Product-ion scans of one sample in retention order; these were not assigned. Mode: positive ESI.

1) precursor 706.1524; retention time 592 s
strong (over 25%) at m/z 702.479 706.145.
weak (up to 25%) at m/z 99.082 101.095 115.075 117.090 389.259 563.381 686.798 687.134 687.455 702.147 702.817 703.493.

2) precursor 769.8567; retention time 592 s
strong (over 25%) at m/z 765.857 769.862.
weak (up to 25%) at m/z 115.077 117.093 233.178 505.340 535.356 563.378 716.484 750.172 750.508 766.185 766.524 768.213.

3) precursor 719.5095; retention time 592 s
strong (over 25%) at m/z 716.155 716.489 716.811 717.152 717.494.
weak (up to 25%) at m/z 108.086 117.090 137.107 233.172 248.163 495.325 663.441 716.400 719.518.

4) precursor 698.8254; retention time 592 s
strong (over 25%) at m/z 117.091 233.174 305.872 505.327 680.465 696.135 696.462 696.801.
weak (up to 25%) at m/z 175.134 448.309 503.316 563.374 695.807 696.958.

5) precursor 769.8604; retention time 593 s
strong (over 25%) at m/z 765.854 769.856.
weak (up to 25%) at m/z 115.075 175.130 233.176 325.221 331.208 467.307 711.472 766.188 766.519 767.872 768.017 768.218.

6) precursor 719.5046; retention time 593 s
strong (over 25%) at m/z 101.096 117.094 701.804 716.152 716.490 716.824 717.153 717.488 719.508.
weak (up to 25%) at m/z 87.045 387.229 563.389 622.426 715.810.

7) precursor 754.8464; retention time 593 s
strong (over 25%) at m/z 750.841 751.178 751.506 754.846.
weak (up to 25%) at m/z 621.434 696.795 701.476 701.523 701.815 721.146 735.842 750.506 751.890 753.201.

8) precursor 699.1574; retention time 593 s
strong (over 25%) at m/z 696.133 696.467 696.800 696.958 697.134.
weak (up to 25%) at m/z 99.081 117.090 233.173 248.167 331.220 553.363 679.458 696.713 697.489.

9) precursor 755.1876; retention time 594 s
strong (over 25%) at m/z 751.174 755.182.
weak (up to 25%) at m/z 99.082 175.135 244.163 335.891 409.254 701.811 735.500 735.841 751.505 752.176 753.519 753.641.

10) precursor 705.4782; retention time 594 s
strong (over 25%) at m/z 701.814 702.144 702.479 702.812 705.477.
weak (up to 25%) at m/z 115.075 117.093 175.132 233.181 621.419 686.799 687.139 701.468 703.146.

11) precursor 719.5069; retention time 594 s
strong (over 25%) at m/z 505.340 716.151 716.211 716.488 716.824 717.153 717.518 717.973 719.515.
weak (up to 25%) at m/z 210.808 215.154 561.360 621.427 665.457.

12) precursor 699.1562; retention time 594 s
strong (over 25%) at m/z 175.135 438.289 438.790 696.132 696.469 696.795 697.142 697.476.
weak (up to 25%) at m/z 117.090 157.103 409.263 467.804 695.986 696.720.

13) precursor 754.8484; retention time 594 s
strong (over 25%) at m/z 750.843 751.177 751.509 754.845.
weak (up to 25%) at m/z 117.091 233.175 701.813 702.489 735.494 735.837 750.509 751.234 751.879 752.813.

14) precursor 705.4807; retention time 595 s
strong (over 25%) at m/z 701.811 702.144 702.476 705.478.
weak (up to 25%) at m/z 175.133 215.148 233.173 487.327 583.398 686.802 687.149 701.477 702.806 703.487.

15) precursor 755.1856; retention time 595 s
strong (over 25%) at m/z 751.512 755.182.
weak (up to 25%) at m/z 99.081 117.089 166.125 701.811 735.484 735.824 750.843 751.179 751.853 752.178 753.176 753.523.

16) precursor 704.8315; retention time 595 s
strong (over 25%) at m/z 701.475 701.811 702.147.
weak (up to 25%) at m/z 101.095 108.084 115.077 117.090 166.128 175.133 267.183 679.456 686.809 702.494 702.813.

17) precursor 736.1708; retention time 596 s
strong (over 25%) at m/z 736.168.
weak (up to 25%) at m/z 87.043 99.076 137.105 281.869 320.878 409.266 447.285 503.327 510.338 732.839 733.735 733.866 734.513.

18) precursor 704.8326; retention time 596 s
strong (over 25%) at m/z 701.477 701.811 702.144.
weak (up to 25%) at m/z 117.090 157.123 166.124 175.135 186.124 267.171 273.187 302.207 679.455 702.479 702.808.

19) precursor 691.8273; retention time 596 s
strong (over 25%) at m/z 115.076 687.809 688.142 688.472 689.499.
weak (up to 25%) at m/z 137.108 166.125 175.134 195.153 233.174 688.025 689.451 689.708 689.978.

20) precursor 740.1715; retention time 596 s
strong (over 25%) at m/z 736.166 736.503 736.838 740.172.
weak (up to 25%) at m/z 137.102 233.172 686.803 687.141 687.493 720.822 721.156 735.829 736.567 737.513.

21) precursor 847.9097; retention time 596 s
strong (over 25%) at m/z 843.563 844.103 844.592 847.904.
weak (up to 25%) at m/z 447.284 493.277 720.817 721.822 735.502 837.651 843.619 844.235 844.638 845.103.

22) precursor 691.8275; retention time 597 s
strong (over 25%) at m/z 87.044 175.136 195.806 233.179 244.165 273.188 687.806 688.141 688.474 688.808 689.207 689.454.
weak (up to 25%) at m/z 456.316 688.986.

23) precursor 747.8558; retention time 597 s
strong (over 25%) at m/z 87.044 117.090 215.151 237.159 296.867 688.135 744.507 744.834 745.136 745.178 745.497 745.834 746.136 746.171.

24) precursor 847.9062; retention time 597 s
strong (over 25%) at m/z 843.580 844.096 847.906.
weak (up to 25%) at m/z 663.965 686.622 721.159 785.227 789.157 807.498 828.546 844.588 845.073 845.109 845.586.

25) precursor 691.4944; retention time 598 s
strong (over 25%) at m/z 687.472 687.803 688.148.
weak (up to 25%) at m/z 108.085 117.090 175.132 273.177 447.300 505.334 687.145 688.470 688.990 689.469 689.729.

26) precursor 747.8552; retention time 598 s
strong (over 25%) at m/z 505.327 745.169 745.502 745.844.
weak (up to 25%) at m/z 159.136 351.217 398.279 460.303 489.313 605.915 706.798 720.819 721.483 744.840.

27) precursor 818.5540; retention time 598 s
strong (over 25%) at m/z 814.207 814.563 814.885 818.557.
weak (up to 25%) at m/z 526.363 706.144 764.525 765.512 798.874 799.523 813.855 815.085 815.223 816.568.

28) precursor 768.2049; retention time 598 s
strong (over 25%) at m/z 764.510 764.852 765.185 765.516 765.850 766.179 768.199.
weak (up to 25%) at m/z 117.095 157.129 287.198 343.208 387.237 764.177 766.546.

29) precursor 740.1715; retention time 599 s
strong (over 25%) at m/z 736.168 736.504 736.839 737.180 740.171.
weak (up to 25%) at m/z 108.087 686.798 687.141 687.468 720.828 721.159 721.490 721.822 735.830.

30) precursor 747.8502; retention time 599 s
strong (over 25%) at m/z 301.208 380.248 438.285 706.483 721.497 744.833 745.160 745.499 745.830.
weak (up to 25%) at m/z 117.088 402.255 466.299 467.305 744.594.

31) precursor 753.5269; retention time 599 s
strong (over 25%) at m/z 750.176 750.506 750.846 751.178.
weak (up to 25%) at m/z 101.096 108.084 117.091 206.139 706.810 735.502 735.846 749.841 751.510 753.537.

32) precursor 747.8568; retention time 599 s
strong (over 25%) at m/z 99.079 117.091 201.131 215.146 431.284 438.788 706.151 721.489 744.528 744.835 745.166 745.503 745.843.
weak (up to 25%) at m/z 157.119.

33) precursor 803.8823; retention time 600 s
strong (over 25%) at m/z 784.524 799.874 800.208 803.874.
weak (up to 25%) at m/z 219.163 244.167 750.847 766.254 799.537 800.035 800.543 800.886 801.552 802.227.

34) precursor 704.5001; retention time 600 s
strong (over 25%) at m/z 108.087 117.091 305.871 325.217 525.355 700.578 701.478 701.809 702.146 702.480 704.508.
weak (up to 25%) at m/z 175.134 273.189 554.370.

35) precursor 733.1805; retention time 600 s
strong (over 25%) at m/z 706.814 728.167 730.147 730.503 730.825 731.152.
weak (up to 25%) at m/z 81.033 99.081 115.074 117.091 272.184 389.254 730.990 731.496.

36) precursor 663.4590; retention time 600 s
strong (over 25%) at m/z 327.075 439.203 495.263 551.327 552.331 607.394.
weak (up to 25%) at m/z 161.118 195.160 343.211 383.146 496.265 498.284 553.872 640.940.

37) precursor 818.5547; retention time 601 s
strong (over 25%) at m/z 818.558.
weak (up to 25%) at m/z 101.095 514.880 685.446 706.486 706.828 750.134 764.184 795.560 799.544 814.214 814.569 814.896 815.549.

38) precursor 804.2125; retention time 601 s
strong (over 25%) at m/z 706.482 750.178 755.184 799.881 800.202 802.604 804.212.
weak (up to 25%) at m/z 489.327 686.800 706.153 800.069 800.849 801.639 802.547.

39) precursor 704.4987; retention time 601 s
strong (over 25%) at m/z 331.234 409.269 438.290 447.293 525.856 563.376 679.463 700.578 701.479 701.578 701.819 702.146 702.487 704.508.

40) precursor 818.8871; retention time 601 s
strong (over 25%) at m/z 818.888.
weak (up to 25%) at m/z 227.090 372.745 518.844 686.439 706.156 706.480 706.815 760.514 780.378 799.553 814.864 816.536 817.237.

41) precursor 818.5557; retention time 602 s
strong (over 25%) at m/z 818.559.
weak (up to 25%) at m/z 117.090 153.143 372.256 460.311 671.706 706.151 721.152 764.841 800.662 814.215 814.549 815.258 816.906.

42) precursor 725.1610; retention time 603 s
strong (over 25%) at m/z 685.437 686.440 721.495 721.827.
weak (up to 25%) at m/z 495.265 551.336 663.456 664.460 687.443 706.492 721.160 722.160 722.484 725.155.

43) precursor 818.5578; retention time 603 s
strong (over 25%) at m/z 818.558.
weak (up to 25%) at m/z 685.430 706.483 755.170 764.363 764.505 769.874 782.300 798.869 814.280 814.557 815.276 815.552 816.902.

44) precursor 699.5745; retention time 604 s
strong (over 25%) at m/z 699.576.
weak (up to 25%) at m/z 215.146 247.831 267.176 286.858 380.244 409.271 438.287 447.293 467.315 496.331 563.384 583.393 697.487.

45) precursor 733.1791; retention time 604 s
strong (over 25%) at m/z 233.168 243.155 247.831 262.839 282.184 301.192 438.290 489.321 706.817 730.161 730.498 730.827 731.150 731.496.

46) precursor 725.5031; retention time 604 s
strong (over 25%) at m/z 685.436 686.441 721.827.
weak (up to 25%) at m/z 495.262 663.463 664.466 687.444 706.149 706.483 706.819 721.496 722.164 722.486 725.496.

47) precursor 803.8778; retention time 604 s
strong (over 25%) at m/z 799.881 803.879.
weak (up to 25%) at m/z 513.333 608.256 686.457 750.505 765.379 782.768 784.539 793.541 799.555 800.211 801.639 801.868.

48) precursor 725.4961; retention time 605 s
strong (over 25%) at m/z 685.437 686.439 721.827 725.498.
weak (up to 25%) at m/z 495.266 551.333 663.453 687.440 706.138 706.482 721.502 722.154 722.231 722.502.

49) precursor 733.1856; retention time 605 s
strong (over 25%) at m/z 175.132 247.823 547.354 730.163 730.486 730.829 731.167.
weak (up to 25%) at m/z 351.229 402.761 438.290 467.315 489.325 664.442 731.501.

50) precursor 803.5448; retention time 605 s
strong (over 25%) at m/z 799.544 799.871 803.543.
weak (up to 25%) at m/z 235.160 561.370 590.891 725.836 754.857 784.198 799.214 800.071 800.210 800.558 800.899.

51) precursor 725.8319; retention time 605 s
strong (over 25%) at m/z 685.434 686.443 725.828.
weak (up to 25%) at m/z 439.208 495.268 551.334 664.457 687.447 706.153 706.492 706.819 721.825 722.150 722.486.

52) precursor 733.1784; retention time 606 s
strong (over 25%) at m/z 117.090 186.117 305.867 359.238 409.267 431.274 438.293 467.302 612.431 706.819 729.494 730.151 730.478 731.524.

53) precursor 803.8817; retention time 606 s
strong (over 25%) at m/z 803.875.
weak (up to 25%) at m/z 463.292 706.495 721.155 754.856 755.172 779.546 799.871 800.211 800.573 801.196 801.584 801.630 802.222.

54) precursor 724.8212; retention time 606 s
strong (over 25%) at m/z 685.436 686.440 721.160 721.492 721.826.
weak (up to 25%) at m/z 551.340 663.456 687.444 706.143 720.823 722.160 722.221 722.495 724.824.

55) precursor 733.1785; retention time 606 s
strong (over 25%) at m/z 101.098 117.088 215.147 233.173 267.179 302.203 525.850 547.363 706.490 729.820 730.166 730.493 730.815 731.162.

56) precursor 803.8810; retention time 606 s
strong (over 25%) at m/z 803.880.
weak (up to 25%) at m/z 233.176 460.335 562.386 740.171 750.520 755.520 784.527 799.546 799.879 800.207 800.544 801.673 802.230.

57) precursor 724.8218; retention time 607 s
strong (over 25%) at m/z 685.435 686.435 721.158 721.493 721.827.
weak (up to 25%) at m/z 663.450 664.462 687.443 706.143 706.490 720.827 722.162 722.495 724.827.

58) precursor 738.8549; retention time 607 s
strong (over 25%) at m/z 679.451 735.513 735.836 736.167 736.488 736.839.
weak (up to 25%) at m/z 282.187 438.287 460.294 549.359 685.443 735.161 736.726 737.228.

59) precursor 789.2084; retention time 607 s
strong (over 25%) at m/z 124.085 785.195 789.206.
weak (up to 25%) at m/z 125.083 495.248 706.486 754.840 769.850 784.529 784.854 785.530 785.867 787.515 787.555.

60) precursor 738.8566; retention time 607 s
strong (over 25%) at m/z 735.503 735.837 736.173 736.509 736.838.
weak (up to 25%) at m/z 81.027 108.085 157.112 175.136 447.294 554.366 583.389 722.508 737.173.

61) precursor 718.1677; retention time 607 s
strong (over 25%) at m/z 101.097 305.869 438.288 438.779 466.305 495.274 583.889 715.489 715.811 716.157 716.491.
weak (up to 25%) at m/z 247.166 496.322 607.384.

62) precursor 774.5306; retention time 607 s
strong (over 25%) at m/z 755.177 770.527 770.860 774.529.
weak (up to 25%) at m/z 243.163 273.191 325.228 720.831 721.507 754.852 755.496 770.191 771.211 772.527.

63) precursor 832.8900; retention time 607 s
strong (over 25%) at m/z 173.077 832.894.
weak (up to 25%) at m/z 286.863 413.939 755.188 774.192 774.532 828.578 828.903 829.093 829.582 830.498 831.064 831.249.

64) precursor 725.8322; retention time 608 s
strong (over 25%) at m/z 685.432 686.435 725.828.
weak (up to 25%) at m/z 495.326 663.454 664.461 679.464 687.445 706.153 706.476 706.814 721.828 722.220 722.485.

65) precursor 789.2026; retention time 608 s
strong (over 25%) at m/z 789.203.
weak (up to 25%) at m/z 99.079 124.087 604.824 735.430 736.139 740.174 769.847 770.533 783.271 784.862 785.202 785.546 785.897.

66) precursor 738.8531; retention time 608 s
strong (over 25%) at m/z 99.080 117.089 302.213 389.254 467.327 547.365 735.493 735.834 736.160 736.499 736.830 738.849.
weak (up to 25%) at m/z 491.328 736.984.

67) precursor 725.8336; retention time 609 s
strong (over 25%) at m/z 685.438 725.830.
weak (up to 25%) at m/z 137.107 215.143 496.334 663.445 664.454 686.435 687.428 706.147 706.481 721.827 721.979 723.507.

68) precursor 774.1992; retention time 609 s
strong (over 25%) at m/z 770.191 770.526 770.859 774.198.
weak (up to 25%) at m/z 433.318 553.385 720.830 721.154 744.506 754.840 755.180 755.853 769.852 771.187.

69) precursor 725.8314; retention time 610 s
strong (over 25%) at m/z 685.437 725.830.
weak (up to 25%) at m/z 99.079 101.096 117.089 389.250 686.438 687.442 706.157 706.482 706.821 722.154 722.497 724.177.

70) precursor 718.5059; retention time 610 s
strong (over 25%) at m/z 117.091 273.188 363.909 715.476 715.815 716.158.
weak (up to 25%) at m/z 197.117 286.859 313.187 344.892 363.242 409.266 495.324 716.819.

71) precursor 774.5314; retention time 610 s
strong (over 25%) at m/z 770.524 774.533.
weak (up to 25%) at m/z 235.164 447.301 489.814 571.050 721.152 755.184 770.193 770.867 771.036 771.197 771.536 772.542.

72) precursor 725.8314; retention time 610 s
strong (over 25%) at m/z 725.832.
weak (up to 25%) at m/z 117.090 244.171 325.228 447.292 685.437 686.440 687.444 706.143 706.475 706.801 721.827 722.158 724.173.

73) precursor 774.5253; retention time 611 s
strong (over 25%) at m/z 774.530.
weak (up to 25%) at m/z 135.106 551.035 561.893 706.148 721.158 754.846 755.504 770.079 770.190 770.534 770.850 771.194 771.542.

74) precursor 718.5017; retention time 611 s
strong (over 25%) at m/z 175.133 247.834 267.176 344.909 380.246 409.262 438.292 447.293 467.308 554.368 715.484 715.808 716.148 716.812.

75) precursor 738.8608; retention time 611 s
strong (over 25%) at m/z 108.085 157.120 166.128 244.164 267.180 325.216 437.276 505.334 735.504 735.832 736.147 736.498 736.723 738.853.

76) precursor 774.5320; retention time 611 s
strong (over 25%) at m/z 770.527 774.529.
weak (up to 25%) at m/z 117.091 378.922 489.326 754.853 755.186 755.848 765.074 770.186 770.861 771.521 772.005 772.864.

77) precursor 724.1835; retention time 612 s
strong (over 25%) at m/z 685.442 720.822 721.158 721.486 721.826.
weak (up to 25%) at m/z 438.785 554.875 563.380 621.418 686.436 706.149 722.164 722.489 724.185.

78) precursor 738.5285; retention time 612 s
strong (over 25%) at m/z 115.084 117.089 305.872 313.198 325.218 418.293 734.830 735.160 735.497 735.831 736.166 736.489 736.549 736.837.

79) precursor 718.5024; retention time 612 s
strong (over 25%) at m/z 117.092 215.144 267.178 286.865 305.870 408.256 438.285 438.782 467.306 679.458 714.703 715.486 715.817 716.152.

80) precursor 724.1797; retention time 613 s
strong (over 25%) at m/z 685.437 720.823 721.164 721.493 721.835 724.174.
weak (up to 25%) at m/z 305.870 351.217 505.338 621.418 679.463 686.441 706.148 722.498.

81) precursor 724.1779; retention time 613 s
strong (over 25%) at m/z 685.437 720.825 721.160 721.492 721.824.
weak (up to 25%) at m/z 186.125 438.283 447.305 467.314 686.446 687.420 706.148 722.174 724.179.

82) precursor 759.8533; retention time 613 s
strong (over 25%) at m/z 740.164 755.854 756.185 756.527 757.616 759.854.
weak (up to 25%) at m/z 267.173 706.817 740.518 740.839 755.524 755.580 756.843 757.518.

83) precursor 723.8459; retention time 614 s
strong (over 25%) at m/z 685.435 720.818 721.165 721.498.
weak (up to 25%) at m/z 117.090 175.135 351.736 496.328 679.464 686.443 706.151 720.500 721.830 723.840.

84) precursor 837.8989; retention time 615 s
strong (over 25%) at m/z 173.078 788.872 833.242 833.563 833.907 834.223 834.896 835.591 837.905.
weak (up to 25%) at m/z 405.248 706.494 726.179 810.078 836.155.

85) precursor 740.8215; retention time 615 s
strong (over 25%) at m/z 117.088 206.139 244.163 331.222 339.895 402.758 409.265 545.362 720.134 726.160 736.990 738.523 738.849 739.194.

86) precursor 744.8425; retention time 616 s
strong (over 25%) at m/z 740.842 741.176 741.507.
weak (up to 25%) at m/z 615.500 640.417 725.493 725.830 726.155 726.490 741.842 742.162 742.206 743.059 744.836.

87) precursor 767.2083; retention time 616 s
strong (over 25%) at m/z 248.168 740.519 740.839 764.541 764.608 764.850 765.524.
weak (up to 25%) at m/z 117.090 257.832 373.238 547.352 740.483 741.516 763.841.

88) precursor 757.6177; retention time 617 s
strong (over 25%) at m/z 754.845 755.180 755.516 757.615.
weak (up to 25%) at m/z 81.033 735.488 740.161 740.502 754.525 755.042 755.603 755.676 755.846 756.057.

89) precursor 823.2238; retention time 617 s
strong (over 25%) at m/z 818.887 819.222 819.546 823.220.
weak (up to 25%) at m/z 218.021 263.165 617.888 726.494 769.521 773.704 789.207 803.530 819.873 821.477.

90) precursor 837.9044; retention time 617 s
strong (over 25%) at m/z 834.232 837.902.
weak (up to 25%) at m/z 173.078 611.401 631.159 729.971 784.877 788.873 833.577 833.898 834.092 834.556 834.884 836.247.

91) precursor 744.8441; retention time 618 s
strong (over 25%) at m/z 725.495 725.833 740.841 741.175 741.505 741.843 744.845.
weak (up to 25%) at m/z 135.001 447.285 554.880 574.850 726.162 740.500 742.174.
